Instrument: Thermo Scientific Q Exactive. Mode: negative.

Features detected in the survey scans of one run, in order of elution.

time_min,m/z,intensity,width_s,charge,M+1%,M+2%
2.35,344.231,7.0e5,5,-,-,-
2.35,469.354,6.9e5,7,-,-,-
2.35,301.239,6.3e5,5,-,-,-
2.35,255.631,5.7e5,5,-,-,-
2.35,423.276,5.1e5,7,-,-,-
2.35,193.123,4.8e5,2,-,-,-
2.35,440.346,3.3e5,3,-,-,-
2.35,411.312,9.9e5,8,-,-,-
2.35,354.273,6.2e5,6,-,-,-
2.35,355.322,5.4e5,5,-,-,-
2.35,287.078,4.6e5,11,-,-,-
2.35,467.301,4.3e5,8,-,-,-
2.35,224.028,3.9e5,6,-,-,-
2.35,351.255,3.3e5,4,-,-,-
2.36,425.291,1.1e6,12,1,29,-
2.36,397.332,9.7e5,5,-,-,-
2.36,279.055,4.9e5,2,-,-,-
2.36,225.186,4.6e5,5,-,-,-
2.36,915.598,4.0e5,4,-,-,-
2.36,382.268,3.5e5,2,-,-,-
2.36,417.177,3.4e5,3,-,-,-
2.36,371.281,1.4e6,6,-,-,-
2.36,242.220,9.8e5,5,-,-,-
2.36,223.171,9.7e5,5,-,-,-
2.36,919.562,9.0e5,4,-,-,-
2.36,341.170,8.9e5,5,2,40,-
2.36,441.358,8.9e5,4,-,-,-
2.36,395.280,7.5e5,7,-,-,-
2.36,317.212,6.2e5,8,-,-,-
2.36,293.139,5.9e5,5,-,-,-
2.36,273.207,5.5e5,5,-,-,-
2.36,277.182,5.3e5,5,-,-,-
2.36,892.535,5.0e5,3,-,-,-
2.36,365.234,4.9e5,7,-,-,-
2.36,345.244,4.5e5,5,-,-,-
2.36,201.041,4.1e5,2,-,-,-
2.36,481.317,3.7e5,6,-,-,-
2.36,401.146,3.2e5,6,-,-,-
2.37,211.061,1.6e6,5,-,-,-
2.37,369.265,1.4e6,13,-,-,-
2.37,245.103,7.5e5,9,-,-,-
2.37,211.098,7.1e5,6,-,-,-
2.37,329.170,6.0e5,5,-,-,-
2.37,259.155,5.9e5,6,-,-,-
2.37,437.291,3.9e5,6,-,-,-
2.37,679.318,3.9e5,3,-,-,-
2.37,439.306,8.8e5,10,-,-,-
2.38,253.123,7.6e5,5,-,-,-
2.38,183.066,5.8e5,5,-,-,-
2.38,155.035,3.9e5,7,-,-,-
2.38,223.098,3.3e5,5,-,-,-
2.38,300.117,3.2e5,3,-,-,-
2.38,381.265,1.1e6,7,-,-,-
2.38,328.163,6.3e5,10,-,-,-
2.38,283.444,5.8e5,2,-,-,-
2.38,307.119,4.7e5,8,-,-,-
2.38,483.297,3.3e5,2,-,-,-
2.39,244.138,1.7e6,5,-,-,-
2.39,323.223,1.5e6,7,-,-,-
2.39,384.284,1.3e6,6,-,-,-
2.39,313.275,1.1e6,5,-,-,-
2.39,245.140,6.5e5,8,-,-,-
2.39,179.012,5.8e5,7,-,-,-
2.39,370.268,3.5e5,5,-,-,-
2.39,303.146,3.0e5,2,-,-,-
2.39,356.290,2.6e5,2,-,-,-
2.39,283.118,1.3e6,2,-,-,-
2.39,425.364,6.0e5,5,-,-,-
2.39,412.352,4.4e5,5,-,-,-
2.39,315.195,2.9e5,4,-,-,-
2.40,255.106,1.2e6,2,-,-,-
2.40,521.385,5.9e5,7,-,-,-
2.40,242.123,5.2e5,5,-,-,-
2.40,309.207,5.1e5,6,-,-,-
2.40,279.088,4.9e5,3,-,-,-
2.40,293.212,5.3e5,5,-,-,-
2.40,461.364,5.2e5,7,-,-,-
2.40,284.231,5.2e5,4,-,-,-
2.40,297.615,4.4e5,3,-,-,-
2.41,327.155,4.8e5,5,-,-,-
2.41,319.228,1.2e6,10,-,-,-
2.41,197.155,4.3e5,5,-,-,-
2.41,368.253,4.3e5,5,-,-,-
2.41,188.952,3.6e5,3,-,-,-
2.41,195.139,3.4e5,5,-,-,-
2.42,411.348,1.2e6,7,-,-,-
2.42,359.223,3.8e5,6,-,-,-
2.42,233.155,1.4e6,7,-,-,-
2.42,166.040,1.1e6,6,-,-,-
2.42,149.010,1.1e6,7,-,-,-
2.42,462.255,8.2e5,5,-,-,-
2.42,129.092,4.7e5,7,-,-,-
2.42,112.986,4.4e5,6,-,-,-
2.42,335.152,4.2e5,6,-,-,-
2.42,316.185,4.1e5,6,-,-,-
2.42,151.077,4.1e5,5,-,-,-
2.42,539.431,2.8e5,2,-,-,-
2.42,120.038,2.7e5,2,-,-,-
2.42,263.130,2.7e5,3,-,-,-
2.43,259.082,1.6e6,6,-,-,-
2.43,279.124,3.7e5,3,-,-,-
2.43,316.148,2.4e5,2,-,-,-
2.43,225.062,7.7e5,8,-,-,-
2.43,183.139,3.1e5,3,-,-,-
2.44,257.176,1.5e6,6,-,-,-
2.44,295.228,1.4e6,9,1,23,-
2.44,295.192,1.1e6,8,-,-,-
2.44,923.505,1.1e6,5,1,56,-
2.44,244.101,8.4e5,5,-,-,-
2.44,267.197,5.3e5,5,-,-,-
2.44,399.312,1.2e6,6,1,26,-
2.44,352.125,3.6e5,3,-,-,-
2.44,511.400,3.4e5,2,-,-,-
2.44,303.182,3.2e5,3,-,-,-
2.44,481.318,3.1e5,2,-,-,-
2.44,404.229,2.8e5,2,-,-,-
2.45,206.163,8.9e5,5,-,-,-
2.45,258.143,5.4e5,5,-,-,-
2.45,387.098,4.1e5,5,-,-,-
2.45,208.062,4.5e5,4,-,-,-
2.45,411.203,4.5e5,11,-,-,-
2.45,157.087,3.0e5,3,-,-,-
2.45,411.167,2.8e5,3,-,-,-
2.46,385.296,1.7e6,6,1,29,-
2.46,327.254,5.7e5,4,-,-,-
2.46,343.169,4.3e5,3,-,-,-
2.46,315.075,1.3e6,5,-,-,-
2.46,253.181,1.2e6,7,-,-,-
2.46,91.022,1.1e6,5,-,-,-
2.46,497.385,6.6e5,7,-,-,-
2.46,265.181,5.5e5,5,-,-,-
2.46,217.108,4.2e5,7,-,-,-
2.46,443.248,3.8e5,5,-,-,-
2.46,127.077,2.8e5,6,-,-,-
2.47,339.218,1.4e6,12,-,-,-
2.47,297.048,7.4e5,5,-,-,-
2.47,285.244,7.0e5,4,-,-,-
2.47,221.155,6.2e5,6,-,-,-
2.47,373.046,4.3e5,4,-,-,-
2.47,225.077,4.2e5,10,-,-,-
2.47,203.056,5.1e5,7,-,-,-
2.47,213.041,4.0e5,6,-,-,-
2.47,140.919,3.8e5,2,-,-,-
2.48,613.506,1.1e6,3,-,-,-
2.48,231.124,1.0e6,6,-,-,-
2.48,416.991,8.2e5,2,-,-,-
2.48,323.186,7.3e5,10,-,-,-
2.48,194.906,6.5e5,2,-,-,-
2.48,637.542,4.3e5,2,-,-,-
2.48,455.338,1.7e6,6,-,-,-
2.48,209.155,1.3e6,4,-,-,-
2.48,417.585,1.2e6,2,-,-,-
2.48,353.233,9.0e5,13,-,-,-
2.48,639.557,5.7e5,1,-,-,-
2.48,447.063,4.5e5,2,-,-,-
2.48,661.542,4.5e5,1,-,-,-
2.48,239.166,4.3e5,10,-,-,-
2.48,467.301,3.8e5,4,-,-,-
2.49,457.317,7.9e5,8,-,-,-
2.49,539.395,7.3e5,5,-,-,-
2.49,217.072,6.3e5,5,-,-,-
2.49,511.364,5.8e5,8,-,-,-
2.49,250.019,5.0e5,3,-,-,-
2.49,641.500,4.0e5,1,-,-,-
2.49,483.260,3.9e5,3,-,-,-
2.49,417.651,1.3e6,2,-,-,-
2.49,515.432,6.7e5,3,-,-,-
2.49,529.338,4.8e5,4,-,-,-
2.49,525.380,4.0e5,7,-,-,-
2.50,383.244,1.6e6,16,-,-,-
2.50,441.287,1.5e6,8,-,-,-
2.50,457.227,9.4e5,6,-,-,-
2.50,483.333,8.7e5,9,-,-,-
2.50,411.275,8.0e5,15,-,-,-
2.50,461.291,6.5e5,2,-,-,-
2.50,336.160,6.4e5,2,-,-,-
2.50,343.150,5.3e5,5,-,-,-
2.50,479.374,1.5e6,5,1,34,-
2.50,133.992,1.2e6,12,-,-,-
2.50,215.056,1.2e6,11,-,-,-
2.50,427.307,1.1e6,16,-,-,-
2.50,411.240,1.0e6,16,-,-,-
2.50,499.327,9.5e5,7,-,-,-
2.50,414.295,8.6e5,6,-,-,-
2.50,353.197,8.3e5,10,-,-,-
2.50,439.270,8.2e5,8,-,-,-
2.50,575.308,4.7e5,1,-,-,-
2.51,355.213,1.6e6,19,-,-,-
2.51,471.297,9.2e5,13,-,-,-
2.51,483.296,8.5e5,8,-,-,-
2.51,370.305,8.5e5,5,-,-,-
2.51,585.474,7.6e5,4,-,-,-
2.51,453.213,5.8e5,2,-,-,-
2.51,469.317,1.2e6,8,-,-,-
2.51,136.991,1.1e6,10,-,-,-
2.51,519.282,9.3e5,12,-,-,-
2.51,510.290,9.2e5,4,-,-,-
2.51,443.301,7.3e5,8,-,-,-
2.51,365.118,6.7e5,3,-,-,-
2.51,224.028,5.9e5,3,-,-,-
